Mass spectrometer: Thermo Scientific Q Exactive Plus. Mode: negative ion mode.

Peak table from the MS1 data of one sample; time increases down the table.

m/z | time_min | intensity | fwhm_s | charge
483.154 | 8.70 | 9.0e4 | 3 | 1
271.167 | 8.71 | 3.3e5 | 3 | 1
334.162 | 8.71 | 2.9e5 | 3 | 1
397.223 | 8.71 | 1.8e5 | 3 | 1
315.136 | 8.71 | 1.0e5 | 3 | -
288.128 | 8.72 | 2.1e5 | 3 | 1
607.315 | 8.72 | 9.0e4 | 12 | 1
568.288 | 8.74 | 3.8e5 | 3 | 1
274.149 | 8.74 | 1.0e5 | 4 | 1
466.235 | 8.75 | 8.7e5 | 3 | 1
155.108 | 8.75 | 2.4e5 | 3 | 1
1075.633 | 8.76 | 7.6e5 | 3 | 1
377.172 | 8.76 | 2.1e5 | 4 | 1
999.599 | 8.76 | 2.1e5 | 3 | 1
385.139 | 8.76 | 1.8e5 | 4 | 1
402.167 | 8.76 | 1.6e5 | 4 | 1
353.128 | 8.76 | 1.0e5 | 3 | 1
549.257 | 8.77 | 2.2e5 | 3 | 1
345.228 | 8.77 | 1.6e5 | 13 | 1
429.195 | 8.77 | 1.4e5 | 4 | 1
319.166 | 8.77 | 9.3e5 | 4 | 1
257.166 | 8.77 | 6.0e5 | 4 | 1
365.172 | 8.77 | 5.6e5 | 4 | 1
301.156 | 8.77 | 2.4e5 | 4 | 1
382.162 | 8.77 | 1.5e5 | 5 | 1
466.292 | 8.77 | 1.3e5 | 3 | 1
289.156 | 8.77 | 1.3e5 | 5 | 1
459.170 | 8.79 | 8.6e5 | 3 | 1
229.081 | 8.79 | 2.5e5 | 3 | 2
385.093 | 8.79 | 2.4e5 | 4 | 1
341.118 | 8.79 | 1.8e5 | 4 | 1
445.190 | 8.80 | 2.6e5 | 4 | 1
401.201 | 8.80 | 2.3e5 | 4 | 1
484.209 | 8.80 | 2.0e5 | 7 | 1
1089.613 | 8.80 | 1.3e5 | 6 | 1
232.102 | 8.81 | 2.6e5 | 4 | 1
473.203 | 8.83 | 2.9e5 | 3 | 1
468.251 | 8.85 | 2.5e5 | 3 | 1
443.156 | 8.85 | 1.4e5 | 4 | 1
381.229 | 8.85 | 1.2e5 | 4 | 1
279.135 | 8.85 | 2.4e5 | 4 | 1
280.062 | 8.85 | 1.7e5 | 4 | 1
547.295 | 8.85 | 1.1e5 | 6 | 1
1119.661 | 8.86 | 7.3e5 | 4 | 1
385.169 | 8.86 | 2.8e5 | 4 | 1
327.218 | 8.86 | 8.3e4 | 6 | 1
519.209 | 8.87 | 4.8e5 | 3 | 1
452.120 | 8.87 | 2.8e5 | 3 | 1
411.106 | 8.87 | 2.7e5 | 3 | 1
431.211 | 8.87 | 2.2e5 | 3 | 1
1043.627 | 8.87 | 1.6e5 | 3 | 1
319.130 | 8.88 | 1.6e5 | 3 | 1
377.172 | 8.89 | 1.7e5 | 3 | 1
315.136 | 8.90 | 9.4e4 | 6 | -
482.287 | 8.90 | 3.6e5 | 6 | 1
359.171 | 8.90 | 2.1e5 | 6 | -
1133.640 | 8.91 | 1.1e5 | 6 | 1
457.209 | 8.92 | 7.9e5 | 4 | 1
527.323 | 8.93 | 1.1e5 | 4 | 1
319.166 | 8.94 | 8.0e5 | 4 | 1
257.166 | 8.94 | 4.4e5 | 4 | -
301.156 | 8.94 | 1.8e5 | 4 | 1
469.281 | 8.94 | 1.5e5 | 3 | 1
271.155 | 8.94 | 1.4e5 | 7 | 1
382.162 | 8.94 | 1.3e5 | 4 | 1
423.276 | 8.94 | 1.0e5 | 8 | 1
287.150 | 8.95 | 1.5e5 | 4 | 1
301.120 | 8.96 | 1.4e5 | 5 | 1
883.527 | 8.96 | 8.5e4 | 3 | 1
1163.688 | 8.97 | 5.7e5 | 3 | 1
229.108 | 8.98 | 2.8e5 | 3 | 1
1087.634 | 8.98 | 1.4e5 | 3 | 1
333.182 | 8.98 | 1.3e5 | 4 | 1
529.339 | 8.98 | 1.2e5 | 9 | 1
416.198 | 8.99 | 6.6e5 | 3 | 1
387.109 | 8.99 | 5.9e5 | 4 | 1
617.262 | 9.00 | 2.0e5 | 3 | 1
333.146 | 9.01 | 6.1e5 | 3 | 1
431.211 | 9.01 | 2.2e5 | 3 | 1
718.346 | 9.01 | 1.7e5 | 4 | 1
405.149 | 9.01 | 1.0e5 | 3 | 1
347.162 | 9.03 | 4.3e5 | 4 | 1
517.229 | 9.03 | 2.6e5 | 4 | 1
577.136 | 9.03 | 2.3e5 | 3 | 1
319.130 | 9.03 | 1.8e5 | 4 | 1
385.139 | 9.03 | 1.8e5 | 3 | 1
402.167 | 9.03 | 1.4e5 | 3 | 1
273.171 | 9.03 | 1.2e5 | 4 | 1
357.204 | 9.03 | 1.0e5 | 6 | 1
490.277 | 9.04 | 5.2e5 | 3 | 1
501.217 | 9.04 | 4.7e5 | 3 | 1
405.203 | 9.04 | 1.6e5 | 4 | -
370.235 | 9.04 | 9.7e4 | 4 | 1
489.141 | 9.05 | 1.6e5 | 4 | 1
487.183 | 9.05 | 1.3e5 | 4 | 1
324.088 | 9.05 | 1.3e5 | 4 | 1
245.140 | 9.05 | 1.1e5 | 3 | -
401.201 | 9.05 | 1.0e5 | 5 | 1
563.235 | 9.06 | 5.2e5 | 3 | 1
447.206 | 9.06 | 3.0e5 | 3 | 1
187.861 | 9.07 | 1.4e5 | 37 | -
189.858 | 9.07 | 9.0e4 | 36 | -
214.880 | 9.08 | 1.1e5 | 36 | -
1131.661 | 9.09 | 1.0e5 | 3 | 1
621.330 | 9.10 | 1.3e5 | 3 | 1
927.556 | 9.10 | 8.8e4 | 3 | 1
146.966 | 9.11 | 4.9e5 | 13 | -
385.169 | 9.11 | 4.0e5 | 3 | 1
333.183 | 9.13 | 1.0e5 | 3 | 1
309.128 | 9.14 | 1.7e5 | 18 | 2
487.238 | 9.15 | 3.6e5 | 3 | 1
351.099 | 9.15 | 8.3e4 | 3 | 1
631.278 | 9.16 | 1.3e5 | 3 | 1
382.162 | 9.17 | 4.6e5 | 3 | 1
429.196 | 9.17 | 2.0e5 | 4 | 1
499.328 | 9.17 | 1.0e5 | 4 | 1
416.198 | 9.18 | 5.8e5 | 3 | 1
321.182 | 9.18 | 2.1e5 | 5 | 1
259.182 | 9.18 | 1.4e5 | 4 | 1
466.293 | 9.19 | 2.0e5 | 6 | 1
367.188 | 9.19 | 1.2e5 | 6 | 1
1175.688 | 9.19 | 8.4e4 | 3 | 1
347.162 | 9.19 | 3.5e5 | 3 | 1
459.225 | 9.19 | 2.5e5 | 6 | 1
274.149 | 9.19 | 8.6e4 | 3 | 1
464.186 | 9.20 | 8.5e5 | 3 | 1
561.256 | 9.20 | 2.2e5 | 3 | 1
513.344 | 9.20 | 9.7e4 | 3 | 1
308.120 | 9.21 | 1.4e5 | 38 | -
146.966 | 9.22 | 5.3e5 | 16 | -
227.035 | 9.22 | 1.3e5 | 4 | -
971.566 | 9.22 | 1.2e5 | 3 | 1
269.094 | 9.23 | 2.3e5 | 3 | 1
494.289 | 9.23 | 8.6e4 | 8 | 1
503.280 | 9.25 | 8.5e5 | 3 | 1
607.261 | 9.25 | 5.5e5 | 4 | 1
238.109 | 9.25 | 3.5e5 | 3 | 1
281.103 | 9.25 | 3.2e5 | 3 | 1
529.339 | 9.25 | 1.4e5 | 4 | 1
213.092 | 9.25 | 8.9e4 | 6 | 1
201.114 | 9.25 | 4.2e5 | 4 | 1
350.013 | 9.25 | 1.8e5 | 5 | 1
464.099 | 9.25 | 1.6e5 | 4 | 1
621.330 | 9.25 | 1.0e5 | 3 | 1
445.190 | 9.26 | 3.3e5 | 4 | 1
414.189 | 9.26 | 8.6e4 | 4 | -
263.056 | 9.27 | 1.3e5 | 3 | 1
431.211 | 9.28 | 4.4e5 | 4 | 1
569.316 | 9.28 | 1.6e5 | 4 | 1
393.195 | 9.28 | 1.2e5 | 4 | -
301.145 | 9.29 | 1.9e5 | 4 | 1
641.320 | 9.29 | 1.5e5 | 5 | 1
411.136 | 9.30 | 1.3e5 | 4 | 1
533.280 | 9.30 | 1.3e5 | 4 | 1
343.119 | 9.33 | 8.2e5 | 4 | 1
351.136 | 9.33 | 1.9e5 | 4 | 1
1015.594 | 9.33 | 1.3e5 | 3 | 1
423.276 | 9.33 | 9.3e4 | 8 | -
533.226 | 9.34 | 3.0e5 | 4 | 1
545.279 | 9.34 | 1.1e5 | 5 | 1
468.214 | 9.35 | 6.0e5 | 4 | 1
418.214 | 9.35 | 3.8e5 | 4 | 1
531.210 | 9.35 | 1.4e5 | 4 | 1
473.233 | 9.35 | 9.4e4 | 4 | 1
316.135 | 9.36 | 6.8e5 | 25 | 2
605.281 | 9.36 | 2.2e5 | 4 | 1
347.198 | 9.36 | 9.5e4 | 4 | 1
419.081 | 9.37 | 4.4e5 | 3 | 1
450.104 | 9.38 | 3.8e5 | 3 | 1
409.091 | 9.38 | 2.6e5 | 4 | 1
195.066 | 9.38 | 1.8e5 | 4 | -
497.313 | 9.38 | 1.1e5 | 6 | 1
603.283 | 9.38 | 9.7e4 | 7 | 1
977.457 | 9.39 | 2.2e5 | 3 | 1
472.125 | 9.39 | 8.3e4 | 5 | 1
651.287 | 9.40 | 8.3e5 | 3 | -
89.024 | 9.40 | 6.8e5 | 85 | -
979.472 | 9.40 | 1.8e5 | 3 | 1
575.235 | 9.40 | 1.4e5 | 3 | 1
511.328 | 9.40 | 1.2e5 | 4 | 1
668.277 | 9.40 | 1.1e5 | 3 | 1
619.314 | 9.40 | 3.5e5 | 5 | 1
621.330 | 9.40 | 1.9e5 | 3 | 1
587.288 | 9.40 | 1.6e5 | 3 | 1
583.183 | 9.40 | 1.0e5 | 4 | 1
466.202 | 9.42 | 4.2e5 | 3 | 1
349.177 | 9.42 | 8.4e4 | 3 | -
654.315 | 9.42 | 8.7e5 | 5 | 1
1184.670 | 9.42 | 4.9e5 | 6 | 1
613.301 | 9.42 | 3.3e5 | 4 | 1
659.306 | 9.42 | 1.6e5 | 5 | 1
193.051 | 9.42 | 1.5e5 | 3 | -
676.334 | 9.42 | 1.5e5 | 6 | 1
627.296 | 9.42 | 1.4e5 | 3 | 1
330.175 | 9.42 | 1.4e5 | 3 | 1
691.244 | 9.42 | 1.2e5 | 3 | 1
977.532 | 9.42 | 9.3e4 | 3 | 1
385.093 | 9.44 | 3.6e5 | 4 | 1
432.243 | 9.44 | 2.0e5 | 4 | 1
487.238 | 9.44 | 1.0e5 | 3 | 1
89.024 | 9.44 | 7.0e5 | 2 | -
445.190 | 9.44 | 6.1e5 | 3 | 1
91.004 | 9.44 | 1.9e5 | 641 | -
1059.622 | 9.44 | 1.4e5 | 3 | 1
310.120 | 9.44 | 9.7e4 | 3 | -
234.114 | 9.45 | 6.0e5 | 4 | 1
324.088 | 9.45 | 4.7e5 | 3 | 1
393.195 | 9.45 | 2.0e5 | 4 | 1
531.300 | 9.45 | 1.6e5 | 3 | 1
239.093 | 9.45 | 8.5e4 | 5 | -
533.225 | 9.46 | 4.0e5 | 6 | 1
1060.580 | 9.46 | 1.4e5 | 5 | 1
273.125 | 9.48 | 1.4e5 | 5 | 1
605.340 | 9.48 | 2.5e5 | 4 | 1
625.280 | 9.48 | 2.4e5 | 5 | 1
657.290 | 9.48 | 2.2e5 | 6 | 1
689.227 | 9.48 | 2.0e5 | 6 | 1
131.071 | 9.48 | 1.8e5 | 5 | 3
451.154 | 9.48 | 1.3e5 | 4 | -
147.327 | 9.48 | 1.0e5 | 5 | -
513.344 | 9.48 | 9.7e4 | 8 | -
131.183 | 9.48 | 8.3e4 | 4 | -
201.113 | 9.50 | 9.2e5 | 4 | 1
611.285 | 9.50 | 4.8e5 | 6 | 1
581.166 | 9.50 | 2.8e5 | 4 | 1
674.319 | 9.50 | 2.3e5 | 6 | 1
429.195 | 9.50 | 2.3e5 | 4 | 1
267.124 | 9.50 | 1.4e5 | 4 | -
407.175 | 9.50 | 1.3e5 | 4 | -
381.228 | 9.50 | 1.2e5 | 4 | -
734.225 | 9.50 | 9.0e4 | 6 | 1
426.188 | 9.51 | 5.2e5 | 4 | 1
649.308 | 9.51 | 1.8e5 | 4 | -
345.229 | 9.51 | 1.7e5 | 20 | 1
389.125 | 9.51 | 1.3e5 | 4 | -
953.541 | 9.51 | 9.6e4 | 4 | -
315.128 | 9.52 | 5.1e5 | 19 | 2
656.329 | 9.52 | 1.8e5 | 4 | 1
511.329 | 9.52 | 8.6e4 | 4 | 1
273.171 | 9.54 | 1.6e5 | 13 | -
695.314 | 9.55 | 6.8e5 | 3 | 1
272.093 | 9.55 | 5.7e5 | 3 | 1
421.130 | 9.55 | 1.2e5 | 3 | 1
415.189 | 9.55 | 9.9e4 | 3 | 1
587.288 | 9.55 | 9.6e4 | 3 | 1
712.304 | 9.55 | 9.0e4 | 3 | 1
385.093 | 9.56 | 2.5e5 | 4 | 1
1103.629 | 9.56 | 1.4e5 | 3 | 1
431.211 | 9.56 | 1.0e5 | 4 | 1
619.261 | 9.56 | 9.7e4 | 4 | 1
339.109 | 9.56 | 4.8e5 | 4 | 1
345.182 | 9.56 | 1.5e5 | 5 | 1
146.966 | 9.57 | 5.1e5 | 4 | -
310.109 | 9.58 | 5.7e5 | 3 | 1
499.328 | 9.58 | 2.5e5 | 5 | 1
527.323 | 9.58 | 1.8e5 | 5 | 1
464.277 | 9.58 | 1.3e5 | 3 | 1
398.230 | 9.60 | 9.2e4 | 4 | 1
112.986 | 9.61 | 9.5e5 | 3 | -
567.214 | 9.61 | 1.1e5 | 3 | 1
146.966 | 9.62 | 5.3e5 | 4 | -
419.081 | 9.64 | 8.5e5 | 3 | 1
529.339 | 9.64 | 2.0e5 | 4 | 1
693.334 | 9.64 | 1.5e5 | 3 | 1
451.155 | 9.64 | 9.4e4 | 5 | 1
213.114 | 9.65 | 1.1e5 | 6 | 1
1147.655 | 9.65 | 1.1e5 | 3 | 1
413.255 | 9.65 | 1.1e5 | 4 | 1
415.179 | 9.66 | 1.1e5 | 3 | 1
413.201 | 9.67 | 1.1e5 | 4 | 1
739.340 | 9.68 | 5.5e5 | 3 | 1
457.227 | 9.68 | 1.0e5 | 3 | 1
497.313 | 9.69 | 9.7e4 | 6 | 1
515.269 | 9.70 | 3.1e5 | 3 | 1
587.288 | 9.70 | 1.3e5 | 3 | 1
301.202 | 9.71 | 1.5e5 | 9 | 1
369.175 | 9.72 | 1.4e5 | 4 | 1
345.182 | 9.72 | 1.2e5 | 4 | 1
415.189 | 9.73 | 1.6e5 | 5 | 1
383.154 | 9.73 | 1.6e5 | 3 | 1
146.966 | 9.74 | 5.5e5 | 7 | -
527.323 | 9.74 | 1.6e5 | 5 | 1
418.282 | 9.74 | 1.2e5 | 3 | 1
435.272 | 9.74 | 8.5e4 | 4 | 1
331.119 | 9.76 | 1.8e5 | 4 | 1
363.145 | 9.77 | 1.2e5 | 3 | 1
737.361 | 9.77 | 1.2e5 | 3 | 1
491.287 | 9.77 | 1.2e5 | 5 | 1
469.281 | 9.78 | 1.5e5 | 4 | 1
483.215 | 9.78 | 1.3e5 | 3 | 1
307.073 | 9.78 | 5.4e5 | 4 | 1
370.068 | 9.78 | 2.8e5 | 4 | 1
483.333 | 9.78 | 1.2e5 | 4 | 1
289.156 | 9.78 | 9.6e4 | 14 | 1
429.195 | 9.79 | 1.1e5 | 4 | 1
581.167 | 9.80 | 6.9e5 | 3 | 1
605.299 | 9.80 | 1.6e5 | 6 | 1
783.389 | 9.81 | 4.7e5 | 3 | 1
463.210 | 9.81 | 8.5e4 | 3 | 1
324.088 | 9.82 | 8.5e5 | 3 | 1
146.966 | 9.82 | 5.4e5 | 6 | -
359.093 | 9.82 | 4.4e5 | 4 | 1
461.193 | 9.82 | 2.1e5 | 4 | 1
405.098 | 9.82 | 1.7e5 | 4 | 1
499.328 | 9.83 | 2.2e5 | 3 | 1
568.288 | 9.83 | 1.6e5 | 3 | 1
587.288 | 9.83 | 1.1e5 | 3 | 1
413.255 | 9.84 | 3.8e5 | 4 | 1
407.281 | 9.85 | 5.4e5 | 3 | 1
453.286 | 9.85 | 2.4e5 | 7 | 1
413.164 | 9.87 | 8.8e4 | 7 | 1
413.201 | 9.88 | 3.4e5 | 4 | 1
461.269 | 9.88 | 1.1e5 | 3 | 1
503.233 | 9.88 | 1.0e5 | 4 | 1
409.120 | 9.88 | 2.6e5 | 4 | 1
497.313 | 9.88 | 1.4e5 | 4 | 1
781.410 | 9.88 | 1.1e5 | 3 | 1
387.109 | 9.90 | 2.9e5 | 3 | 1
567.214 | 9.90 | 8.6e4 | 3 | 1
513.344 | 9.91 | 2.5e5 | 6 | 1
287.187 | 9.91 | 1.6e5 | 3 | 1
527.269 | 9.91 | 1.4e5 | 3 | 1
432.243 | 9.91 | 1.0e5 | 6 | 1
359.172 | 9.92 | 8.9e4 | 4 | 1
468.214 | 9.93 | 9.0e5 | 3 | 1
827.416 | 9.93 | 4.4e5 | 3 | 1
492.279 | 9.93 | 3.4e5 | 3 | 1
421.260 | 9.93 | 1.6e5 | 3 | 1
445.190 | 9.94 | 3.7e5 | 3 | 1
285.182 | 9.94 | 7.2e5 | 6 | 1
348.178 | 9.94 | 3.5e5 | 6 | 1
553.285 | 9.94 | 1.8e5 | 3 | 1
370.199 | 9.94 | 1.4e5 | 6 | 1
461.193 | 9.94 | 1.3e5 | 4 | 1
515.162 | 9.94 | 1.0e5 | 3 | 1
317.151 | 9.95 | 1.4e5 | 8 | 1
383.154 | 9.96 | 8.6e4 | 4 | 1
146.966 | 9.98 | 5.3e5 | 4 | -
825.437 | 9.99 | 9.3e4 | 3 | 1
146.966 | 10.00 | 5.1e5 | 3 | -
469.281 | 10.01 | 4.2e5 | 4 | 1
423.276 | 10.01 | 1.6e5 | 4 | 1
443.175 | 10.02 | 2.3e5 | 3 | 1
466.199 | 10.02 | 1.7e5 | 4 | 1
210.114 | 10.02 | 1.3e5 | 4 | 1
545.279 | 10.02 | 2.0e5 | 6 | 1
411.239 | 10.02 | 8.6e4 | 4 | 1
871.469 | 10.03 | 3.7e5 | 3 | 1
397.169 | 10.04 | 3.4e5 | 4 | 1
415.216 | 10.04 | 2.3e5 | 4 | 1
505.296 | 10.04 | 1.5e5 | 3 | 1
303.172 | 10.05 | 2.5e5 | 3 | 1
349.177 | 10.05 | 2.3e5 | 4 | 1
483.206 | 10.06 | 9.1e4 | 3 | 1
146.966 | 10.07 | 5.4e5 | 3 | -
517.177 | 10.08 | 2.1e5 | 3 | 1
431.211 | 10.08 | 8.4e4 | 3 | 1
485.222 | 10.08 | 4.9e5 | 4 | 1
513.344 | 10.08 | 4.1e5 | 4 | 1
116.929 | 10.09 | 3.3e5 | 21 | -
481.317 | 10.09 | 1.2e5 | 4 | 1
379.213 | 10.10 | 9.8e4 | 4 | 1
567.300 | 10.10 | 8.2e4 | 4 | 1
146.966 | 10.10 | 5.8e5 | 4 | -
273.077 | 10.11 | 1.3e5 | 3 | 1
391.250 | 10.11 | 1.1e5 | 3 | 1
607.315 | 10.12 | 9.8e4 | 8 | -
915.498 | 10.14 | 3.4e5 | 3 | 1
629.262 | 10.14 | 2.0e5 | 3 | 1
116.929 | 10.14 | 3.3e5 | 8 | -
407.281 | 10.14 | 3.0e5 | 3 | 1
453.286 | 10.14 | 1.9e5 | 3 | 1
515.269 | 10.14 | 1.0e5 | 4 | 1
473.222 | 10.15 | 1.4e5 | 3 | 1
661.325 | 10.16 | 9.4e4 | 4 | 1
504.293 | 10.17 | 2.4e5 | 3 | 1
214.145 | 10.18 | 3.3e5 | 4 | 1
274.145 | 10.18 | 2.8e5 | 4 | 1
281.089 | 10.18 | 2.7e5 | 3 | 1
485.269 | 10.18 | 2.1e5 | 3 | 1
146.966 | 10.19 | 5.5e5 | 4 | -
225.114 | 10.19 | 3.7e5 | 3 | 1
605.299 | 10.19 | 1.9e5 | 13 | 1
181.124 | 10.19 | 1.6e5 | 3 | 1
469.281 | 10.19 | 1.2e5 | 5 | -
470.230 | 10.19 | 1.2e5 | 3 | 1
411.239 | 10.20 | 7.3e5 | 3 | 1
509.270 | 10.20 | 2.6e5 | 3 | 1
309.128 | 10.20 | 2.3e5 | 28 | 2
551.269 | 10.20 | 1.5e5 | 4 | 1
428.229 | 10.20 | 1.2e5 | 3 | 1
344.162 | 10.20 | 9.9e4 | 3 | 1
385.187 | 10.21 | 1.8e5 | 6 | 1
393.265 | 10.21 | 1.7e5 | 3 | 1
959.509 | 10.22 | 3.0e5 | 3 | 1
431.183 | 10.22 | 9.8e4 | 4 | 1
314.120 | 10.22 | 9.5e4 | 22 | 2
529.285 | 10.24 | 2.6e5 | 4 | 1
303.172 | 10.24 | 2.1e5 | 3 | 1
349.177 | 10.24 | 1.8e5 | 4 | 1
